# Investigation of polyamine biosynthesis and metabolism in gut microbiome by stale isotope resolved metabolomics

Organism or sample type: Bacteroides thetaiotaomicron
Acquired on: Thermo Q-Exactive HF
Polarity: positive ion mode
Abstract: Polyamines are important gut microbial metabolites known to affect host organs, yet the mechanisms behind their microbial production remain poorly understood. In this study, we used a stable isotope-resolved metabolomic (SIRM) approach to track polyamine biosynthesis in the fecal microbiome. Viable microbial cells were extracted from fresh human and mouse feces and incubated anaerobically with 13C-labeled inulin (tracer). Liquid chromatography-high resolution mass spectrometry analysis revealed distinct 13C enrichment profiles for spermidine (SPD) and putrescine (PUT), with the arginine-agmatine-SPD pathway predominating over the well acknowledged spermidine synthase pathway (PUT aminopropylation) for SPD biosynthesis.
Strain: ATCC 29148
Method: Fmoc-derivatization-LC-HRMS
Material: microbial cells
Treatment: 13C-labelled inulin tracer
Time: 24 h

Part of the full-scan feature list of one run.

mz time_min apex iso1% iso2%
194.9662 17.07 9.6e6 4 -
222.9610 17.07 9.5e6 - -
125.9864 17.11 1.4e7 - -
98.5125 17.12 1.3e7 - -
148.0186 17.12 1.0e7 - -
144.0430 17.12 9.0e6 11 -
120.0238 17.17 6.0e7 - -
102.0134 17.20 3.8e7 - -
98.5125 17.20 1.6e7 - -
90.5264 17.23 2.2e7 - -
99.5316 17.23 1.9e7 - -
98.5125 17.29 1.9e7 - -
90.5264 17.30 2.1e7 - -
98.5125 17.35 1.9e7 - -
158.0029 17.36 8.5e7 - -
120.0238 17.36 6.1e7 - -
130.0081 17.36 3.7e7 - -
102.0134 17.36 3.4e7 - -
113.9640 17.36 1.2e7 - -
99.5316 17.37 1.6e7 - -
148.0186 17.37 9.9e6 - -
130.0081 17.40 3.4e7 - -
148.0185 17.40 1.0e7 - -
120.0238 17.43 5.2e7 3 -
102.0134 17.44 3.0e7 - -
148.0185 17.49 8.9e6 - -
98.5125 17.50 1.7e7 - -
90.5264 17.50 1.7e7 - -
99.5316 17.50 1.4e7 - -
130.0081 17.51 3.1e7 - -
120.0238 17.52 5.3e7 - -
120.0238 17.64 5.1e7 - -
130.0081 17.64 2.7e7 - -
90.5264 17.64 9.0e6 - -
130.0081 17.70 2.5e7 - -
102.0134 17.70 2.1e7 - -
98.5125 17.70 1.2e7 - -
90.5264 17.70 1.0e7 - -
120.0238 17.71 5.0e7 - -
102.0134 17.74 1.9e7 - -
130.0081 17.75 2.4e7 - -
158.0029 17.82 4.8e7 - -
120.0238 17.82 4.7e7 - -
130.0081 17.82 2.6e7 - -
102.0134 17.82 1.9e7 - -
90.5264 17.82 1.0e7 - -
148.0185 17.86 8.3e6 - -
98.5125 17.92 7.9e6 - -
120.0238 17.95 4.2e7 - -
143.0396 17.95 3.4e7 - -
102.0134 17.96 1.8e7 - -
102.0135 18.06 1.5e7 - -
120.0238 18.17 4.1e7 - -
130.0081 18.17 2.2e7 - -
102.0135 18.18 1.5e7 - -
102.0134 18.25 1.4e7 - -
158.0029 18.31 4.0e7 - -
130.0080 18.31 2.2e7 - -
102.0134 18.31 1.4e7 - -
102.0134 18.40 1.4e7 - -
158.0029 18.48 3.6e7 - -
120.0238 18.50 3.6e7 - -
130.0080 18.50 2.0e7 - -
120.0238 18.55 3.6e7 - -
130.0081 18.55 2.0e7 - -
102.0135 18.55 1.3e7 - -
120.0238 18.64 3.5e7 - -
130.0081 18.65 1.8e7 - -
120.0238 18.73 3.8e7 - -
130.0081 18.73 2.0e7 - -
102.0134 18.73 1.4e7 - -
158.0029 18.74 3.8e7 - -
158.0029 18.86 3.7e7 - -
102.0135 18.86 1.2e7 - -
102.0135 18.90 1.3e7 - -
120.0238 18.91 3.6e7 - -
130.0081 18.91 1.9e7 - -
120.0238 18.97 3.2e7 - -
130.0081 18.97 1.9e7 - -
102.0134 18.97 1.2e7 - -
158.0029 18.98 3.4e7 - -
158.0030 19.01 3.5e7 - -
130.0081 19.01 2.0e7 - -
120.0238 19.03 3.5e7 - -
130.0081 19.13 1.9e7 - -
130.0081 19.28 1.9e7 - -
102.0135 19.28 1.2e7 - -
120.0239 19.35 3.2e7 - -
130.0081 19.35 1.7e7 - -
158.0029 19.37 3.9e7 - -
130.0081 19.43 1.7e7 - -
102.0135 19.48 1.3e7 - -
120.0238 19.50 2.9e7 - -
130.0081 19.50 1.6e7 - -
158.0029 19.51 4.0e7 - -
120.0238 19.61 3.1e7 - -
130.0081 19.61 1.7e7 - -
102.0134 19.66 1.2e7 - -
120.0238 19.68 2.9e7 - -
158.0029 19.71 4.0e7 - -
130.0081 19.78 1.7e7 - -
158.0029 19.79 3.7e7 - -
102.0134 19.86 1.1e7 - -
